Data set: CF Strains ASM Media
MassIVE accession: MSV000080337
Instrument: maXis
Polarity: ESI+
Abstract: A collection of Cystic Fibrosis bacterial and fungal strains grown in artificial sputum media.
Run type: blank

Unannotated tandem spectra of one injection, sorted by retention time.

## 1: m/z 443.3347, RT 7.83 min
151.073 7
160.986 6
178.063 6
190.798 3
215.977 3
247.249 5
280.998 8
283.258 7
284.269 8
300.336 9
302.296 6
308.218 5
311.196 8
338.251 9
340.326 8
341.326 11
350.174 4
357.169 7
368.333 7
370.060 5
387.249 4
414.443 6
424.356 4
440.413 7
440.989 3
441.231 4
443.337 100

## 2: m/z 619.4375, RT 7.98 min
125.995 25
137.169 28
180.106 23
219.102 22
226.980 30
227.985 18
231.958 18
235.977 22
273.218 20
289.941 23
292.937 19
331.952 39
339.209 27
351.962 52
352.939 29
363.272 19
368.360 18
373.958 20
382.012 23
413.981 34
414.961 22
416.947 22
455.979 31
477.983 18
478.988 23
499.992 28
537.915 19
540.010 100
540.094 29
541.020 18
558.023 47
585.382 20
586.431 21
602.029 25
617.510 18
619.436 49

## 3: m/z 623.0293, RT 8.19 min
157.083 18
184.070 21
206.967 17
209.974 19
212.926 20
260.060 25
265.280 25
283.275 21
289.947 45
290.219 24
292.710 19
295.198 23
311.265 17
321.066 19
321.183 22
331.956 29
332.184 24
333.944 33
349.966 22
369.211 22
407.977 21
417.492 19
455.995 22
475.991 37
477.988 35
480.056 20
483.415 22
522.523 18
540.008 73
541.007 31
558.018 50
585.411 19
602.800 22
619.493 22
620.403 21
623.028 100

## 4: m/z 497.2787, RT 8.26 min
89.057 23
95.088 22
96.065 24
110.098 17
115.073 18
149.022 14
184.074 15
211.004 12
211.105 18
213.024 13
235.050 13
246.883 12
286.997 13
291.110 15
345.008 11
348.127 19
364.183 16
365.162 11
366.169 11
379.921 11
382.265 16
385.154 14
386.158 12
388.074 13
400.221 13
405.295 17
418.878 22
428.707 19
437.323 15
441.213 47
442.220 21
443.221 14
443.325 16
462.257 23
495.402 10
497.281 100

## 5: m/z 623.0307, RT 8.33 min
152.979 21
155.002 23
162.065 22
175.149 29
184.075 29
204.978 27
226.950 29
255.153 30
264.276 26
278.275 22
289.933 26
300.198 22
306.231 21
313.042 22
326.858 26
395.123 22
395.981 36
405.219 21
413.979 26
415.976 30
453.423 20
454.672 26
455.990 40
456.985 25
457.974 20
475.988 22
477.989 40
495.997 31
509.415 32
539.609 20
540.010 59
541.008 23
569.760 21
602.019 23
620.391 60
623.036 100

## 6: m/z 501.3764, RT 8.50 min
132.106 10
184.067 7
270.969 8
271.159 5
295.194 7
298.204 10
320.204 14
325.039 15
399.239 8
404.332 6
404.759 5
418.365 11
431.275 7
439.225 11
439.337 11
442.171 7
442.209 6
443.372 5
457.273 12
465.335 12
486.369 11
499.392 6
501.378 100

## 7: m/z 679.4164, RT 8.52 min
117.091 11
137.926 12
164.934 7
184.075 38
185.074 8
208.098 12
218.079 10
222.125 11
243.140 10
265.256 9
271.090 8
271.895 8
292.319 8
310.136 8
321.233 9
323.181 11
324.741 8
353.306 9
369.750 9
371.184 10
394.333 8
415.167 8
434.207 8
495.262 17
523.295 11
528.560 8
537.505 10
551.326 9
552.343 12
595.138 8
596.317 8
607.419 12
644.539 11
662.645 8
677.412 9
679.418 100

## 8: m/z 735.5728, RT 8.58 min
109.099 4
114.052 4
117.093 4
123.081 3
123.117 4
138.050 4
161.125 4
184.073 45
184.111 4
185.079 4
186.080 4
211.889 4
239.238 4
265.254 3
329.289 4
340.328 4
354.316 3
370.160 4
379.284 100
380.284 22
381.206 3
381.286 9
395.262 4
403.334 4
422.891 4
490.496 4
554.249 5
561.225 4
563.499 5
564.513 5
568.335 3
591.536 13
592.527 10
593.536 4
601.518 3
733.355 4

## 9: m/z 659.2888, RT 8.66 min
123.039 8
155.178 5
184.072 9
202.855 6
248.905 5
270.972 8
276.931 9
279.115 7
302.169 6
308.163 5
325.265 6
353.030 9
406.301 7
439.204 4
445.291 8
447.273 5
459.246 5
465.336 5
467.096 4
495.257 12
496.116 5
496.270 8
525.581 6
527.205 4
527.237 7
545.367 8
550.936 5
551.318 7
551.352 9
552.346 6
583.240 7
612.724 5
630.287 7
639.297 7
657.167 6
659.289 100

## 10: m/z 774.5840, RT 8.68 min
97.097 10
98.987 11
122.062 11
125.092 12
133.093 11
133.111 11
140.884 12
155.015 10
184.075 100
185.077 12
216.099 12
247.099 13
252.271 11
260.814 10
263.076 13
264.266 19
282.279 11
343.308 12
352.899 15
364.316 14
374.817 10
391.182 12
495.045 10
563.577 11
574.555 11
599.505 10
629.374 10
635.468 13
659.289 34
660.297 20
691.000 12
693.987 11
717.254 14
755.625 19
756.570 13
758.567 11

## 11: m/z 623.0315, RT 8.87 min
103.062 30
106.050 21
161.062 22
186.155 18
215.165 21
226.912 18
243.186 21
243.295 17
245.941 30
252.152 21
258.994 19
264.267 90
265.159 30
283.263 32
291.938 24
330.011 21
349.970 18
367.971 19
394.965 17
400.229 22
414.961 19
415.967 20
416.002 18
455.972 42
468.734 19
477.990 39
496.044 18
503.439 18
539.300 20
540.007 39
541.009 34
560.010 18
561.111 17
562.525 20
619.409 21
623.030 100

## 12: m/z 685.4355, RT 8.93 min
124.998 11
158.061 12
168.794 17
184.073 73
227.148 9
240.217 10
242.276 10
277.139 13
278.222 9
278.255 14
292.302 9
301.057 9
319.057 9
325.946 11
341.311 9
357.154 10
360.226 9
371.231 14
371.430 13
385.123 9
402.798 10
447.164 10
498.331 12
513.218 11
547.432 11
551.318 15
553.336 10
561.299 10
569.405 11
589.425 10
609.402 14
609.819 11
639.256 9
679.837 10
683.464 9
685.433 100

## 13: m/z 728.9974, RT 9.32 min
117.089 40
122.104 13
157.128 14
175.137 27
184.074 100
186.131 20
205.126 13
215.149 14
234.183 12
235.133 12
243.227 12
285.965 15
287.112 13
291.213 12
338.263 12
360.245 13
371.236 12
385.291 12
432.304 12
472.296 12
511.396 12
521.306 13
587.456 38
588.542 12
590.719 15
591.533 61
592.526 12
592.562 14
592.585 12
685.434 79
686.258 13
686.449 24
686.518 13
726.533 22
727.011 13
727.477 20

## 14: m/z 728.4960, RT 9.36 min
117.091 13
157.103 17
175.133 31
184.073 100
185.080 16
186.122 28
215.149 15
244.165 16
275.982 12
331.222 13
337.159 13
345.193 13
385.242 11
407.311 11
412.325 13
420.890 12
429.288 11
448.300 13
455.220 19
487.322 12
494.324 11
527.771 12
530.542 12
532.682 12
545.369 12
562.977 10
587.460 18
589.551 20
591.540 63
685.429 47
686.238 12
686.438 32
688.442 12
689.444 13
713.599 12
726.511 11

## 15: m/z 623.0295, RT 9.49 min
93.037 23
153.132 27
157.123 25
166.133 21
209.085 24
219.096 24
219.176 41
219.223 24
233.198 23
252.923 30
264.274 34
265.270 43
267.846 22
275.164 36
277.185 22
282.285 23
290.006 21
299.975 21
309.955 24
354.952 29
393.967 34
394.038 23
395.966 24
416.952 26
455.985 26
477.995 37
529.279 26
540.003 96
541.009 48
563.147 37
604.599 24
611.617 30
619.371 25
620.363 22
620.428 21
623.033 100

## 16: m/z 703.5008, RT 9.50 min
81.068 9
83.085 11
87.043 14
97.099 9
109.099 10
115.042 13
117.093 17
121.105 11
123.119 11
133.084 15
142.939 9
158.134 10
184.074 30
229.130 11
247.246 9
264.286 9
273.176 9
296.213 9
321.237 12
339.170 9
339.288 16
348.940 10
353.190 10
420.152 9
422.924 10
491.367 9
531.279 11
563.504 28
563.605 11
564.455 9
564.504 11
565.516 10
604.495 9
605.557 14
701.613 13
703.497 100

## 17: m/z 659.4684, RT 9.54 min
81.073 12
133.086 7
141.068 10
149.139 8
150.136 11
167.081 8
167.104 9
203.121 11
209.057 8
219.111 10
221.225 11
224.097 9
227.121 14
243.289 7
248.829 9
249.985 10
264.269 15
280.262 11
307.266 13
312.302 13
314.307 11
327.970 10
400.993 7
401.216 7
476.990 9
488.977 10
492.337 8
494.041 7
514.011 7
546.349 7
550.664 10
607.397 8
637.373 10
650.406 10
657.370 15
659.470 100

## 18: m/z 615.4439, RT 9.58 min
80.948 9
89.057 8
117.087 8
119.087 6
125.007 7
134.088 6
138.130 6
151.148 9
164.116 5
175.094 5
182.899 6
186.012 5
190.106 6
249.099 5
255.833 7
310.164 6
310.308 6
311.289 6
313.295 6
313.341 6
314.285 5
331.004 6
355.068 6
356.069 5
422.359 6
433.284 7
473.367 7
487.054 5
489.307 6
535.586 7
543.254 8
559.488 6
567.012 6
612.640 5
613.383 6
615.441 100

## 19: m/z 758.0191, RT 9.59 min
117.093 5
157.103 5
184.074 100
185.078 4
186.072 4
186.122 7
215.143 3
233.174 3
617.548 4

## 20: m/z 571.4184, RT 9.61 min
117.093 5
133.090 5
157.106 5
165.096 4
175.117 5
179.072 5
184.073 4
188.100 5
262.152 5
264.131 5
264.277 6
277.183 9
279.194 8
283.278 4
291.076 5
312.325 5
329.175 6
341.293 4
383.339 6
432.978 5
447.534 6
455.330 4
483.424 6
497.374 4
511.306 4
515.328 4
526.744 5
534.390 5
558.313 4
563.926 4
568.396 5
568.562 6
569.301 4
569.437 5
569.579 4
571.417 100

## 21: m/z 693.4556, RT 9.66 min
123.044 9
149.020 7
184.073 10
227.118 10
254.065 8
255.290 8
257.955 11
261.955 8
264.270 18
269.247 11
282.279 11
283.281 7
311.314 9
319.064 8
335.257 12
340.313 7
341.313 13
367.314 11
398.219 11
434.277 12
438.215 11
439.213 9
483.367 8
489.360 8
495.265 9
505.347 27
506.354 16
551.327 8
551.493 10
553.523 8
554.510 7
673.177 9
678.309 8
691.462 14
691.505 30
693.455 100

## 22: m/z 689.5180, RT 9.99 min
104.106 14
117.097 13
133.102 15
137.106 16
157.120 14
173.124 15
175.129 11
184.072 13
197.157 13
203.132 13
205.126 11
227.238 11
264.264 11
265.279 11
308.343 14
356.358 11
383.218 13
404.216 11
409.187 10
409.255 12
423.283 11
437.190 15
503.287 12
503.800 15
539.415 14
551.406 15
568.391 15
591.574 12
593.539 11
598.284 10
650.959 11
686.442 13
687.284 12
687.458 12
687.631 10
689.519 100

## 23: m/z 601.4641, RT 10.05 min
120.083 16
121.065 10
124.086 11
134.088 9
146.108 11
167.024 14
177.114 15
180.010 9
218.120 14
225.181 10
232.951 12
240.917 9
247.246 14
253.185 9
281.291 12
283.820 12
309.276 9
325.315 9
371.089 9
371.229 9
381.294 10
401.320 9
445.270 13
445.303 8
471.181 11
473.298 10
474.314 15
495.398 9
558.506 10
583.436 9
598.100 15
598.533 9
598.610 10
599.506 23
599.588 9
601.467 100

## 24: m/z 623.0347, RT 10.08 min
125.996 17
200.129 21
203.050 14
204.981 17
236.240 15
250.277 14
258.869 14
264.269 100
265.270 17
266.274 13
275.124 16
281.281 14
283.278 19
292.928 14
313.302 13
333.948 14
340.358 18
393.968 28
420.218 15
442.192 15
455.991 15
458.326 15
475.986 36
477.991 24
479.002 16
540.007 45
540.116 17
558.012 23
605.703 17
610.001 15
619.438 14
619.616 14
620.376 16
621.331 15
621.474 22
623.030 49

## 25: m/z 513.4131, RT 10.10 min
109.066 8
133.109 10
140.085 8
151.117 8
153.130 6
176.906 8
179.136 9
183.176 10
217.009 9
228.021 10
229.196 8
238.971 6
242.282 7
252.885 9
253.100 8
254.271 9
256.264 16
267.798 6
275.279 10
280.864 6
293.054 7
312.132 11
343.091 7
345.167 8
354.803 11
363.175 7
363.785 8
381.792 7
392.051 6
395.918 6
471.285 7
501.785 6
510.398 7
511.394 11
511.769 8
513.412 100

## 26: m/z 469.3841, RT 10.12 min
109.097 10
121.041 13
121.106 12
123.057 11
185.096 10
205.098 9
205.197 11
226.214 5
227.202 12
228.237 8
237.210 6
241.234 8
254.249 11
270.244 86
270.292 6
271.240 7
286.042 12
288.207 8
288.255 15
289.802 14
298.843 8
309.087 10
326.808 7
328.092 9
329.209 11
366.306 6
371.173 5
384.324 8
401.953 11
413.323 13
463.874 7
466.370 6
466.541 14
467.354 14
467.521 10
469.387 100

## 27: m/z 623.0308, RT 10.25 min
80.067 32
109.106 28
128.068 44
167.017 39
250.888 30
252.274 29
264.274 60
268.309 29
269.936 30
282.276 39
284.289 35
287.941 39
302.303 37
310.998 28
331.962 33
332.949 26
340.359 33
354.155 26
359.215 41
373.968 28
394.980 26
413.990 63
453.254 26
455.977 32
457.981 27
468.377 37
476.291 28
540.009 81
604.588 44
619.366 94
619.439 63
620.368 58
620.451 26
621.407 29
621.448 31
623.030 100

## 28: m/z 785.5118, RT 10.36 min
50.068 12
87.043 61
101.096 15
105.072 13
117.090 22
137.106 18
145.088 20
175.133 23
184.073 100
185.076 23
200.123 61
203.128 33
204.148 14
214.143 14
229.141 44
235.157 13
242.285 13
258.160 23
261.170 35
282.085 12
287.189 14
319.210 19
327.189 13
359.207 12
517.441 13
599.530 20
600.495 21
605.546 12
687.617 16
689.636 13
724.502 17
782.385 12
782.568 71
783.066 12
783.572 29
785.517 32

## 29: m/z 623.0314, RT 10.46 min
80.884 25
110.069 29
120.000 23
123.119 30
184.886 24
212.092 30
226.951 22
264.270 97
265.270 34
269.939 25
277.209 23
278.246 32
283.258 23
307.186 23
329.177 24
331.957 39
335.348 24
336.984 30
351.955 23
352.306 27
354.279 26
416.981 22
455.174 23
455.987 35
456.197 24
459.088 23
477.990 54
511.266 28
540.011 100
550.950 23
554.572 26
574.593 22
619.489 23
619.643 28
621.413 36
623.033 77

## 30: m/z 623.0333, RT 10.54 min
109.097 27
120.999 21
125.138 21
135.077 21
252.267 22
257.257 21
264.273 44
265.275 56
267.005 20
282.272 25
290.924 23
307.273 20
352.794 20
391.993 21
393.966 34
411.989 23
425.265 20
457.981 30
475.998 20
477.989 34
487.405 21
494.015 23
495.000 22
540.001 76
541.008 23
558.020 46
558.990 22
567.316 25
573.340 20
580.521 20
619.416 20
620.394 30
620.563 26
621.380 21
621.494 31
623.029 100

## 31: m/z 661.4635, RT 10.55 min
87.045 9
97.103 8
124.084 11
134.071 8
150.121 10
153.090 12
224.237 8
275.111 11
282.292 7
307.262 12
309.281 14
332.841 9
336.805 9
355.218 8
368.280 9
381.442 9
394.353 9
396.274 13
405.222 24
406.234 8
454.300 7
461.271 8
467.376 13
468.372 13
474.276 8
489.367 19
491.442 9
496.275 8
551.341 11
607.380 11
608.519 12
621.777 8
622.392 8
659.263 10
659.375 7
661.468 100

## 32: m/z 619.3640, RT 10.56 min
104.998 20
144.113 20
179.088 24
182.966 22
247.993 20
251.074 17
264.269 33
264.306 21
265.269 18
287.944 22
301.723 19
349.977 20
381.159 17
394.034 20
411.974 19
419.228 17
422.327 21
436.958 27
445.442 18
447.002 20
475.991 19
512.007 18
519.995 20
536.575 21
540.007 100
558.016 22
559.508 45
560.518 27
573.368 20
574.364 21
575.388 18
581.465 18
601.474 20
616.573 25
617.593 32
619.368 72

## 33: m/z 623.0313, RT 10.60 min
102.078 33
115.078 27
125.012 41
190.971 30
198.863 29
226.960 37
243.944 34
254.988 29
264.266 100
282.276 34
289.942 30
300.278 29
331.957 33
342.767 35
353.953 33
373.149 30
393.965 46
398.795 45
411.991 29
416.981 32
433.814 32
456.006 36
475.986 32
477.985 51
540.004 55
541.017 49
558.010 36
559.517 34
569.349 30
609.511 30
619.372 50
620.378 59
620.453 61
621.374 60
621.410 90
623.030 66

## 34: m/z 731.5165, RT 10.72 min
87.043 6
127.911 9
157.123 12
176.142 9
177.115 10
184.074 100
186.082 6
195.155 7
203.124 6
206.141 18
215.164 10
235.158 11
256.826 7
273.228 8
274.208 8
275.055 7
290.836 9
319.035 8
332.250 7
352.794 6
399.172 6
441.261 6
579.994 7
589.550 6
591.534 28
592.529 12
593.544 7
615.489 11
643.516 9
665.018 8
667.383 6
674.607 6
686.445 8
728.432 7
728.559 6
729.446 7

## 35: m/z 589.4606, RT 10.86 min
116.080 11
175.139 14
210.110 11
214.123 11
251.005 9
254.820 9
275.167 11
291.202 13
306.270 10
309.329 11
310.305 8
313.299 10
322.714 13
327.335 12
378.223 10
380.216 14
418.215 12
422.998 13
430.273 8
432.300 8
434.319 14
443.293 8
501.203 9
504.957 12
507.345 9
530.405 13
565.372 13
570.545 9
572.541 10
585.946 10
586.394 12
586.490 10
586.601 11
587.453 9
587.487 9
587.548 100

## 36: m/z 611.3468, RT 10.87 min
125.092 7
154.832 8
225.077 7
226.119 9
242.081 7
255.233 10
263.205 18
264.206 7
265.186 6
279.188 6
282.284 9
283.265 9
284.273 6
310.308 15
312.076 7
312.172 9
313.182 100
313.309 9
314.184 29
315.172 9
316.194 6
316.351 6
327.331 6
347.123 6
355.972 8
377.265 8
423.202 7
452.832 6
553.388 49
553.598 9
554.391 27
555.390 9
588.369 7
596.395 10
609.339 28
609.393 10

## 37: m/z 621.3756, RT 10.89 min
94.067 9
123.016 8
125.063 6
129.040 7
166.988 6
197.084 6
206.112 8
242.084 6
252.275 9
263.201 9
264.266 8
313.094 8
313.180 100
313.215 8
314.185 17
315.178 8
328.027 7
331.163 7
419.386 10
420.225 7
433.296 6
455.975 6
475.991 6
477.988 10
491.309 7
540.005 7
553.269 7
553.390 59
553.470 9
554.392 23
555.388 15
556.388 8
593.398 6
618.601 10
619.362 48
619.587 17

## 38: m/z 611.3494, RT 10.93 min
85.961 11
105.005 25
132.099 12
189.031 16
201.174 17
263.195 8
267.294 15
310.312 18
313.180 100
314.186 34
315.177 12
316.332 10
329.989 7
345.211 13
382.293 14
417.248 10
553.385 61
554.392 73
555.392 27
557.282 5
557.496 11
588.875 13
609.344 12
609.500 10
609.579 12

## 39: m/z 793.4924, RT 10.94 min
104.870 16
106.998 13
157.135 17
175.128 7
184.077 10
197.140 11
220.177 11
230.151 11
259.122 11
260.167 100
260.224 15
261.162 27
262.172 12
264.180 14
265.176 14
268.273 7
313.181 11
353.250 11
387.237 10
417.240 9
551.360 8
553.383 10
554.392 8
555.344 13
556.398 8
589.381 9
605.556 9
649.424 8
651.522 8
667.680 13
677.625 8
697.618 7
737.451 8
738.564 13
791.542 11
793.485 47

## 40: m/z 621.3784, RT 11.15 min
123.123 30
127.076 30
192.135 36
217.980 32
250.898 27
258.927 25
264.268 56
265.273 24
292.915 32
313.181 95
314.181 32
326.234 29
340.372 27
387.242 28
393.975 31
409.992 24
413.967 27
414.157 35
415.007 30
433.219 25
438.027 31
534.492 26
540.013 51
540.997 25
542.014 26
553.393 30
554.389 45
560.524 33
581.015 27
592.325 35
617.923 27
618.370 26
618.599 45
619.369 100
619.456 70
621.377 74
